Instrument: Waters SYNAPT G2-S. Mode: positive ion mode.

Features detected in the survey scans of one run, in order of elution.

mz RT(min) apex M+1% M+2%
629.312 6.41 8.5e2 - -
731.341 6.41 7.4e2 - -
611.257 6.47 4.9e3 - -
595.281 6.47 4.0e3 - -
619.086 6.47 3.9e3 - -
290.196 6.47 3.6e3 - -
581.307 6.47 3.5e3 - -
563.296 6.47 2.7e3 - -
328.175 6.47 2.5e3 - -
367.055 6.47 2.3e3 - -
599.265 6.47 1.8e3 - -
636.060 6.47 1.4e3 - -
331.024 6.47 1.3e3 - -
307.201 6.47 1.2e3 - -
687.317 6.47 1.0e3 - -
203.150 6.47 1.0e3 - -
232.087 6.47 9.1e2 - -
181.010 6.47 5.3e2 - -
288.180 6.53 4.9e3 - -
229.155 6.53 3.1e3 - -
511.212 6.53 2.7e3 - -
534.304 6.53 2.4e3 - -
555.239 6.53 2.3e3 - -
490.284 6.53 1.8e3 - -
359.239 6.53 1.5e3 - -
301.118 6.53 1.5e3 - -
722.503 6.53 1.1e3 - -
144.102 6.53 9.4e2 - -
578.284 6.53 8.4e2 - -
564.356 6.53 8.3e2 - -
398.173 6.62 5.8e3 21 -
354.184 6.62 5.4e3 18 -
149.060 6.62 4.9e3 - -
639.192 6.62 3.3e3 - -
663.451 6.62 2.0e3 - -
446.257 6.62 1.9e3 - -
782.566 6.62 1.3e3 - -
709.371 6.62 1.2e3 - -
356.070 6.62 1.2e3 - -
343.295 6.62 7.6e2 - -
319.135 6.68 7.2e3 - -
264.054 6.68 6.0e3 - -
363.161 6.68 5.0e3 - -
536.242 6.68 4.7e3 - -
337.252 6.68 4.6e3 21 -
554.253 6.68 3.8e3 27 -
558.225 6.68 3.4e3 - -
200.176 6.68 3.3e3 - -
574.197 6.68 3.2e3 - -
341.181 6.68 3.1e3 - -
131.050 6.68 2.8e3 - -
520.268 6.68 2.7e3 - -
694.150 6.68 2.6e3 - -
126.024 6.68 2.0e3 - -
321.132 6.68 1.9e3 - -
284.136 6.68 1.6e3 - -
467.160 6.68 1.1e3 - -
541.260 6.68 1.0e3 - -
230.096 6.68 9.5e2 - -
360.171 6.68 7.4e2 - -
637.389 6.68 7.3e2 - -
546.328 6.68 5.0e2 - -
256.097 6.76 7.3e3 - -
549.337 6.76 6.0e2 - -
142.065 6.82 7.3e3 - -
281.009 6.82 7.0e3 - -
265.035 6.82 5.5e3 - -
130.066 6.82 4.3e3 - -
117.058 6.82 4.0e3 - -
115.055 6.82 3.7e3 - -
227.079 6.82 2.5e3 - -
361.062 6.82 2.1e3 - -
577.278 6.82 2.0e3 - -
145.076 6.82 1.6e3 - -
317.071 6.82 1.2e3 - -
112.113 6.90 2.1e3 - -
251.045 6.90 1.8e3 - -
102.056 6.90 1.7e3 - -
222.170 6.90 1.2e3 - -
167.082 6.96 6.5e3 13 -
332.206 6.96 4.0e3 - -
230.138 6.96 2.3e3 - -
346.998 6.96 1.9e3 - -
357.211 6.96 1.9e3 - -
149.024 6.96 8.0e2 - -
134.118 7.02 4.7e3 - -
436.129 7.02 4.7e3 27 -
360.078 7.02 4.6e3 - -
112.896 7.02 3.7e3 - -
682.459 7.02 3.1e3 - -
266.161 7.02 3.1e3 - -
214.092 7.02 3.1e3 - -
192.039 7.02 2.7e3 - -
178.144 7.02 2.7e3 - -
170.049 7.02 2.6e3 - -
129.103 7.02 1.9e3 - -
324.129 7.02 1.2e3 - -
638.191 7.02 1.2e3 - -
664.456 7.02 9.2e2 - -
136.062 7.02 8.5e2 - -
761.386 7.02 8.0e2 - -
150.078 7.10 5.4e3 - -
381.250 7.10 4.1e3 - -
144.066 7.10 3.7e3 - -
282.119 7.10 3.6e3 - -
126.055 7.10 3.6e3 - -
186.076 7.10 3.5e3 - -
780.457 7.10 3.2e3 - -
217.106 7.10 3.1e3 - -
520.338 7.10 2.8e3 30 -
593.329 7.10 2.8e3 44 -
524.368 7.10 2.7e3 25 -
796.522 7.10 2.4e3 - -
558.296 7.10 2.4e3 - -
239.113 7.10 2.3e3 - -
168.066 7.10 2.2e3 - -
252.171 7.10 1.9e3 - -
560.308 7.10 1.9e3 - -
190.143 7.10 1.7e3 - -
213.123 7.10 1.7e3 - -
409.281 7.10 1.6e3 - -
429.088 7.10 1.6e3 - -
497.234 7.10 1.5e3 - -
243.171 7.10 1.4e3 - -
308.218 7.10 1.4e3 - -
171.150 7.10 1.3e3 - -
844.519 7.10 1.2e3 - -
585.287 7.10 1.2e3 - -
371.228 7.10 1.2e3 - -
271.201 7.10 9.5e2 - -
673.335 7.10 7.8e2 - -
140.002 7.10 6.5e2 - -
432.279 7.10 5.7e2 - -
212.978 7.16 5.0e3 - -
461.253 7.16 4.5e3 - -
375.221 7.16 4.3e3 - -
606.293 7.16 3.1e3 - -
518.319 7.16 2.9e3 - -
468.281 7.16 2.8e3 - -
562.326 7.16 2.8e3 - -
209.154 7.16 2.6e3 - -
544.338 7.16 2.6e3 - -
255.091 7.16 2.5e3 - -
779.149 7.16 2.4e3 - -
409.183 7.16 2.4e3 - -
100.076 7.16 2.3e3 - -
568.337 7.16 2.3e3 - -
522.352 7.16 2.2e3 - -
154.084 7.16 2.0e3 - -
453.209 7.16 1.9e3 - -
395.167 7.16 1.1e3 - -
759.564 7.16 1.0e3 - -
290.204 7.16 9.7e2 - -
439.192 7.16 8.9e2 - -
786.596 7.16 8.8e2 - -
147.077 7.16 8.3e2 - -
111.039 7.16 7.4e2 - -
397.251 7.16 6.4e2 - -
323.194 7.25 7.1e3 - -
189.135 7.25 6.2e3 - -
344.065 7.25 3.6e3 - -
356.067 7.25 1.0e3 - -
761.233 7.25 6.9e2 - -
200.077 7.39 2.4e3 - -
174.039 7.39 2.3e3 - -
284.098 7.39 1.7e3 - -
118.317 7.39 9.2e2 - -
208.042 7.45 1.4e3 - -
271.074 7.45 1.4e3 - -
140.016 7.45 1.4e3 - -
182.027 7.45 1.2e3 - -
207.059 7.45 9.8e2 - -
166.034 7.45 4.7e2 - -
176.875 7.50 1.5e3 - -
194.022 7.50 1.4e3 - -
260.150 7.50 1.2e3 - -
462.261 7.50 4.9e2 - -
240.109 7.58 5.4e3 - -
238.093 7.58 3.5e3 - -
278.065 7.58 2.4e3 - -
196.083 7.58 2.3e3 - -
220.083 7.58 1.8e3 - -
706.877 7.58 1.6e3 - -
292.199 7.58 7.7e2 - -
256.965 7.58 7.1e2 - -
168.052 7.58 6.4e2 - -
415.250 7.72 4.6e2 - -
527.246 7.72 3.7e2 - -
805.424 7.72 3.5e2 - -
433.247 7.78 3.5e3 - -
185.038 7.78 1.4e3 - -
222.170 7.78 1.1e3 - -
130.050 7.78 9.4e2 - -
327.202 7.78 7.9e2 - -
341.017 7.78 7.9e2 - -
285.334 7.78 6.6e2 - -
476.306 7.78 4.6e2 - -
388.392 7.78 4.3e2 - -
348.930 7.86 7.2e3 - -
364.904 7.86 5.3e3 - -
